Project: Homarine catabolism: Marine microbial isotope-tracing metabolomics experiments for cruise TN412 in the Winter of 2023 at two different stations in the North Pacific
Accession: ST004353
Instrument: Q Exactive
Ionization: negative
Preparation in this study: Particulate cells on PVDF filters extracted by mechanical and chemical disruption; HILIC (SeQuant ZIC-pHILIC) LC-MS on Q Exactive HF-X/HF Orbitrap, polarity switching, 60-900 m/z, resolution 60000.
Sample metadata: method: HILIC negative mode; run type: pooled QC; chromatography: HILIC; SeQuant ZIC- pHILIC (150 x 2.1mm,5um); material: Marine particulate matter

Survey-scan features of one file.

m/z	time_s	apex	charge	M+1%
390.870	1483	1.6e5	-	-
201.078	1483	1.3e5	-	-
189.041	1483	1.3e5	-	-
174.067	1483	1.3e5	-	-
221.068	1483	1.1e5	-	-
142.040	1483	1.1e5	-	-
176.057	1483	9.0e4	-	-
96.032	1483	7.8e4	-	-
112.051	1484	1.4e5	-	-
99.027	1484	1.1e5	-	-
549.818	1485	2.1e5	-	-
357.386	1485	2.1e5	-	-
87.019	1485	2.1e5	-	-
304.902	1485	1.5e5	-	-
154.025	1485	1.3e5	-	-
108.027	1485	1.2e5	-	-
516.333	1486	2.9e5	-	-
157.123	1486	1.3e5	-	-
82.040	1487	4.2e5	-	-
93.033	1487	3.3e5	-	-
117.020	1487	2.6e5	-	-
71.013	1487	1.8e5	-	-
96.056	1487	1.6e5	-	-
226.904	1487	1.2e5	-	-
167.057	1487	1.1e5	-	-
112.984	1487	1.1e5	-	-
99.055	1487	1.0e5	-	-
177.041	1488	2.6e5	-	-
496.337	1488	2.0e5	-	-
104.024	1488	1.9e5	-	-
132.019	1488	1.7e5	-	-
101.060	1488	1.7e5	-	-
115.050	1488	1.5e5	-	-
61.988	1488	1.2e5	-	-
364.874	1489	3.2e5	-	-
378.874	1489	1.9e5	-	-
523.821	1489	1.6e5	-	-
168.961	1489	1.2e5	-	-
394.851	1490	2.6e5	-	-
110.024	1491	3.6e5	-	-
167.046	1491	1.9e5	-	-
146.979	1491	1.6e5	-	-
121.029	1491	1.6e5	-	-
123.988	1491	1.4e5	-	-
470.838	1492	2.4e5	-	-
760.092	1492	2.0e5	-	-
124.014	1492	1.8e5	-	-
87.008	1493	2.7e5	-	-
136.014	1493	1.9e5	-	-
357.885	1493	1.7e5	-	-
116.034	1493	1.5e5	-	-
708.768	1493	1.5e5	-	-
94.004	1494	3.9e5	-	-
283.906	1494	3.2e5	-	-
100.039	1494	2.7e5	-	-
85.040	1494	2.5e5	-	-
153.030	1494	2.3e5	-	-
243.919	1494	2.2e5	-	-
434.844	1494	2.0e5	-	-
72.008	1495	4.2e5	-	-
112.039	1495	3.6e5	-	-
116.024	1495	3.5e5	-	-
129.030	1495	3.4e5	-	-
126.030	1495	3.4e5	-	-
417.856	1495	3.3e5	-	-
97.003	1495	3.2e5	-	-
315.402	1495	2.6e5	-	-
84.027	1495	2.6e5	-	-
205.073	1495	2.5e5	-	-
173.046	1495	2.5e5	-	-
126.019	1495	2.3e5	-	-
167.960	1495	2.3e5	-	-
127.014	1495	2.2e5	-	-
151.062	1495	1.7e5	-	-
397.860	1495	3.7e5	-	-
226.054	1495	2.7e5	-	-
343.897	1495	2.5e5	-	-
88.003	1495	1.9e5	-	-
82.974	1495	1.5e5	-	-
855.726	1497	3.9e5	-	-
133.040	1497	3.7e5	-	-
102.019	1497	2.6e5	-	-
89.013	1497	2.4e5	-	-
128.034	1497	2.2e5	-	-
